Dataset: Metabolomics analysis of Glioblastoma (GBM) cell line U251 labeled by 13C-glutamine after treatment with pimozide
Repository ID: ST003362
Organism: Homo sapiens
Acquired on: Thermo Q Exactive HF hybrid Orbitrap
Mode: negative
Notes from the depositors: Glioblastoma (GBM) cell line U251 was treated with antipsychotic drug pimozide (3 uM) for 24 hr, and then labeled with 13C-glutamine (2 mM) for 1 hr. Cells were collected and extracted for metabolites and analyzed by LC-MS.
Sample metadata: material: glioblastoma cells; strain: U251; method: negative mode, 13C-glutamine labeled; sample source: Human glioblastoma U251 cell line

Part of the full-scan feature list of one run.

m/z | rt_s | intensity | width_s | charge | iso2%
132.868 | 274 | 1.4e5 | 2 | - | -
127.957 | 274 | 1.6e5 | 7 | - | -
282.155 | 275 | 8.4e5 | 4 | - | -
323.962 | 275 | 2.2e5 | 1 | - | -
228.916 | 275 | 1.5e5 | 3 | - | -
189.950 | 275 | 1.7e5 | 6 | - | -
217.012 | 275 | 2.6e5 | 2 | - | -
144.960 | 275 | 5.3e5 | 8 | - | -
303.936 | 275 | 3.5e5 | 2 | - | -
203.014 | 275 | 4.0e5 | 5 | - | -
268.978 | 275 | 3.0e5 | 2 | - | -
300.937 | 276 | 3.5e5 | 2 | - | -
305.936 | 276 | 2.6e5 | 2 | - | -
229.972 | 276 | 2.4e5 | 3 | - | -
213.077 | 276 | 2.2e5 | 3 | - | -
278.980 | 276 | 2.2e5 | 4 | - | -
306.935 | 276 | 6.0e5 | 3 | - | -
304.935 | 276 | 3.9e5 | 2 | - | -
302.935 | 276 | 1.4e5 | 4 | - | -
221.012 | 276 | 8.2e5 | 4 | - | -
157.012 | 276 | 7.6e5 | 7 | - | -
71.014 | 276 | 6.6e5 | 5 | - | -
234.976 | 276 | 3.7e5 | 3 | - | -
201.802 | 276 | 3.5e5 | 14 | - | -
179.056 | 276 | 8.0e5 | 4 | - | -
311.956 | 276 | 3.2e5 | 3 | - | -
232.976 | 276 | 7.4e5 | 6 | - | -
259.064 | 276 | 2.6e5 | 4 | - | -
293.033 | 276 | 2.4e5 | 2 | - | -
247.962 | 277 | 3.3e5 | 8 | - | -
88.787 | 277 | 3.4e5 | 2 | - | -
89.263 | 277 | 3.2e5 | 1 | - | -
156.952 | 277 | 3.0e5 | 1 | - | -
234.914 | 277 | 2.6e5 | 6 | - | -
308.937 | 277 | 2.3e5 | 3 | - | -
133.051 | 277 | 4.3e5 | 9 | - | -
193.815 | 277 | 2.1e5 | 5 | - | -
199.978 | 277 | 3.6e5 | 7 | - | -
221.028 | 278 | 5.0e5 | 8 | - | -
173.963 | 278 | 9.1e5 | 8 | - | -
161.046 | 278 | 4.5e5 | 7 | - | -
333.094 | 278 | 2.6e5 | 2 | - | -
225.957 | 278 | 3.4e5 | 4 | - | -
648.932 | 278 | 1.7e5 | 4 | - | -
215.010 | 278 | 4.9e5 | 280 | - | -
158.939 | 278 | 2.0e5 | 6 | - | -
78.959 | 278 | 1.7e5 | 2 | - | -
125.873 | 278 | 4.7e5 | 10 | - | -
190.949 | 278 | 2.3e5 | 1 | - | -
227.973 | 278 | 1.9e5 | 2 | - | -
246.972 | 278 | 1.7e5 | 1 | - | -
72.993 | 279 | 1.6e5 | 13 | - | -
233.946 | 279 | 9.9e5 | 8 | - | -
115.021 | 279 | 3.1e5 | 4 | - | -
261.060 | 279 | 2.6e5 | 4 | - | -
174.963 | 279 | 1.6e5 | 2 | - | -
204.993 | 279 | 1.5e5 | 3 | - | -
229.952 | 279 | 2.0e5 | 5 | - | -
83.025 | 279 | 1.9e5 | 6 | - | -
213.889 | 280 | 7.5e5 | 10 | - | -
227.937 | 280 | 1.4e5 | 3 | - | -
215.886 | 280 | 4.7e5 | 10 | - | -
289.067 | 280 | 1.3e5 | 5 | - | -
259.910 | 280 | 1.3e5 | 4 | - | -
255.822 | 280 | 1.2e6 | 15 | - | -
257.819 | 280 | 1.1e6 | 15 | - | -
127.870 | 280 | 3.1e5 | 6 | - | -
259.816 | 280 | 3.9e5 | 6 | - | -
190.054 | 280 | 2.2e5 | 3 | - | -
176.039 | 280 | 5.2e5 | 3 | - | -
136.892 | 281 | 1.8e5 | 5 | - | -
101.924 | 281 | 2.8e5 | 4 | - | -
145.931 | 281 | 3.8e5 | 5 | - | -
169.834 | 281 | 1.4e5 | 4 | - | -
131.916 | 281 | 2.0e5 | 4 | - | -
256.910 | 281 | 1.3e5 | 3 | - | -
100.926 | 281 | 1.3e6 | 5 | 1 | -
97.931 | 281 | 5.8e5 | 5 | - | -
198.936 | 281 | 3.2e5 | 6 | - | -
103.040 | 281 | 2.1e5 | 9 | - | -
262.909 | 281 | 2.1e5 | 4 | - | -
233.931 | 281 | 1.6e5 | 7 | - | -
116.921 | 281 | 1.6e5 | 3 | - | -
172.947 | 281 | 1.5e5 | 3 | - | -
260.908 | 281 | 1.5e5 | 4 | - | -
201.957 | 281 | 4.6e5 | 3 | - | -
103.015 | 281 | 3.4e5 | 162 | - | -
187.942 | 281 | 1.5e5 | 4 | - | -
180.973 | 281 | 1.4e5 | 4 | - | -
98.939 | 282 | 1.6e5 | 3 | - | -
249.941 | 282 | 1.0e6 | 18 | 1 | -
146.939 | 282 | 3.2e5 | 32 | - | -
192.929 | 282 | 1.5e5 | 4 | - | -
145.924 | 282 | 1.8e5 | 3 | - | -
206.972 | 282 | 1.7e5 | 8 | - | -
101.934 | 282 | 3.6e5 | 4 | - | -
118.924 | 282 | 2.0e5 | 2 | - | -
190.928 | 282 | 6.3e5 | 31 | - | -
245.103 | 283 | 1.5e5 | 3 | - | -
357.061 | 283 | 3.1e5 | 1 | 1 | -
